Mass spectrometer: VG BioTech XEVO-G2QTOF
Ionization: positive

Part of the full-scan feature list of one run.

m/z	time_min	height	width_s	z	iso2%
137.966	9.39	3.4e2	1	-	-
243.885	9.39	5.5e2	3	-	-
130.967	9.40	3.3e2	1	-	-
158.988	9.40	3.3e2	1	-	-
256.915	9.40	3.7e2	1	-	-
116.072	9.40	4.4e2	1	-	-
223.992	9.41	3.9e2	1	-	-
282.913	9.41	3.7e2	1	-	-
186.980	9.41	6.1e2	2	-	-
112.517	9.42	5.7e2	1	-	-
131.534	9.42	3.8e2	0	-	-
142.992	9.42	3.6e2	1	-	-
160.985	9.43	3.4e2	1	-	-
116.071	9.43	4.1e2	1	-	-
182.962	9.43	3.5e2	2	-	-
195.997	9.44	3.8e2	1	-	-
186.981	9.45	7.6e2	4	-	-
243.888	9.45	3.6e2	2	-	-
115.966	9.45	3.4e2	3	-	-
284.914	9.46	7.4e2	1	-	-
140.996	9.46	7.6e2	5	-	-
182.983	9.46	4.7e2	2	-	-
160.983	9.46	3.4e2	1	-	-
114.017	9.46	4.7e2	1	-	-
286.910	9.46	3.7e2	1	-	-
174.956	9.46	3.6e2	1	-	-
243.884	9.47	4.9e2	2	-	-
89.507	9.47	5.9e2	2	-	-
110.522	9.47	3.7e2	2	-	-
182.986	9.48	5.1e2	4	-	-
89.507	9.49	5.3e2	1	-	-
109.521	9.49	3.4e2	3	-	-
130.967	9.49	3.8e2	2	-	-
171.148	9.50	4.0e2	1	-	-
99.512	9.50	5.1e2	1	-	-
156.992	9.51	4.5e2	1	-	-
91.503	9.51	8.0e2	2	-	-
140.993	9.51	5.2e2	1	-	-
141.000	9.52	4.0e2	1	-	-
89.507	9.52	7.3e2	1	-	-
